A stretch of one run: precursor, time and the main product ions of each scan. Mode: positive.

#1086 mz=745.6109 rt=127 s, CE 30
**S (above 30% of base peak)** 59.0613
**M (10-30%)** 81.1142	82.0220	92.0998	206.9314	526.7719	539.0024

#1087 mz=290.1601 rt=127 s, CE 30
**S (above 30% of base peak)** 84.0446	92.1026	127.0757	141.8637	169.0865

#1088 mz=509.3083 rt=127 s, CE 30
**S (above 30% of base peak)** 59.0613
**M (10-30%)** 192.9445	222.1476	300.1223

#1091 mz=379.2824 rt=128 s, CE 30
**S (above 30% of base peak)** 59.0612	92.1037	110.9775	152.9087	158.0001	182.0934	187.1639	235.1644	379.2800
**M (10-30%)** 53.0590

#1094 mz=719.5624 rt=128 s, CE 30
**S (above 30% of base peak)** 719.5632
**M (10-30%)** 59.0613	286.0827	435.8670
**W (below 10%)** 50.9536

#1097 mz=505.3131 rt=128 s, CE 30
**S (above 30% of base peak)** 59.0613
**M (10-30%)** 92.1016	125.1764	277.3580	301.0085
**W (below 10%)** 60.8346	103.2383	104.3735	111.2612

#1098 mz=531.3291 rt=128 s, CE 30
**S (above 30% of base peak)** 59.0614
**M (10-30%)** 92.1047	495.8681
**W (below 10%)** 105.0119	184.9709

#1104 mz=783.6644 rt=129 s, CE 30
**S (above 30% of base peak)** 59.0614
**W (below 10%)** 92.1048

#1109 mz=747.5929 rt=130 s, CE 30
**S (above 30% of base peak)** 747.5933
**W (below 10%)** 55.9847	63.0801	68.9366	83.0662	92.1020	119.8637	130.0784	135.9546	702.1375

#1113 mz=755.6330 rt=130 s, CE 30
**S (above 30% of base peak)** 59.0613
**M (10-30%)** 108.0584	146.1137	291.1674	296.1468	321.3766

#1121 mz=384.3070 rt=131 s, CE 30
**S (above 30% of base peak)** 66.9220	255.3107	318.7319	333.1728	384.3038

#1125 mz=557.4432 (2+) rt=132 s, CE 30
**S (above 30% of base peak)** 378.2892
**M (10-30%)** 92.1026	245.1590	341.2376	378.7918
**W (below 10%)** 143.7984	158.3165	223.0488	415.2733

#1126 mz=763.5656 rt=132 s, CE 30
**S (above 30% of base peak)** 59.0613	59.7427

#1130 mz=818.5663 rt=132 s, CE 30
**S (above 30% of base peak)** 92.1015	341.2365	430.4632	460.2601	702.0533
**M (10-30%)** 60.0429	75.9742	270.3212	274.9131

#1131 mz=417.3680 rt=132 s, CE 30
**S (above 30% of base peak)** 59.0613
**M (10-30%)** 92.1028	102.9257
**W (below 10%)** 52.7444	55.3846	56.4721	66.2307	94.8065	126.4225	145.2782	157.3509

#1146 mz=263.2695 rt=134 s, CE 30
**S (above 30% of base peak)** 132.1385
**W (below 10%)** 86.0973	146.1541

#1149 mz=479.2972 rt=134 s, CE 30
**S (above 30% of base peak)** 59.0614
**M (10-30%)** 92.1006	92.1056
**W (below 10%)** 56.0655	188.1568	422.2485

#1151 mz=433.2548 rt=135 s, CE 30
**S (above 30% of base peak)** 59.0614
**M (10-30%)** 92.1027
**W (below 10%)** 132.9447	280.0143	355.7882

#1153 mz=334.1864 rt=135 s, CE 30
**S (above 30% of base peak)** 71.0197	92.1026	101.0606	330.9525

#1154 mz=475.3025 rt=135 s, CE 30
**S (above 30% of base peak)** 59.0614
**M (10-30%)** 155.0648	388.3442
**W (below 10%)** 56.9090

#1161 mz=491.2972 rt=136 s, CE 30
**S (above 30% of base peak)** 59.0613
**M (10-30%)** 92.1029
**W (below 10%)** 111.0441	113.0501	137.9964	203.0944	430.6595

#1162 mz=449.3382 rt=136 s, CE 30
**S (above 30% of base peak)** 59.0613
**W (below 10%)** 53.8149	54.1010	71.1232	92.1019	139.5574	164.1379	328.4198

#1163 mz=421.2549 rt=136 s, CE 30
**S (above 30% of base peak)** 59.0613	92.1029
**M (10-30%)** 151.8628	184.1432	208.1637

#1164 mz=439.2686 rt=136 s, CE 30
**S (above 30% of base peak)** 59.0613	80.9487	92.1032
**M (10-30%)** 105.0960	359.9751

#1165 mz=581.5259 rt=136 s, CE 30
**S (above 30% of base peak)** 59.0613
**M (10-30%)** 105.7865
**W (below 10%)** 55.4240	111.6237	133.3247	164.7635

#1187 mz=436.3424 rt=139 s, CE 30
**S (above 30% of base peak)** 59.0615	149.0236	209.1175
**M (10-30%)** 58.0847	63.0489	87.9824	96.9318	114.9280	135.0803	264.7633

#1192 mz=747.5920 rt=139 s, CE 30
**S (above 30% of base peak)** 747.5916
**W (below 10%)** 59.0614	97.0025	116.9338	134.0087	326.9626

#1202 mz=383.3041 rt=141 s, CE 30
**S (above 30% of base peak)** 59.0613	79.9660	135.9946	245.1424	383.3000

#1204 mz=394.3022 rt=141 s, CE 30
**S (above 30% of base peak)** 209.1171
**M (10-30%)** 92.1042	135.0808	340.8249	394.3000
**W (below 10%)** 75.1045	132.0836	289.9926	313.9829	371.9151

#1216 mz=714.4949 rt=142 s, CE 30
**S (above 30% of base peak)** 118.1230
**W (below 10%)** 59.0613	82.0161	92.1008	92.1063	117.1030	168.8064

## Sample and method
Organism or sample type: Homo sapiens
Acquired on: Thermo Q Exactive Orbitrap
Sample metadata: material: melanoma cells; method: positive ion mode, C18 reversed phase; extract: methanol; strain: A375; chromatography: Reversed phase; Phenomenex Kinetex C18 (30 x 2.1mm,1.7 um)
Project: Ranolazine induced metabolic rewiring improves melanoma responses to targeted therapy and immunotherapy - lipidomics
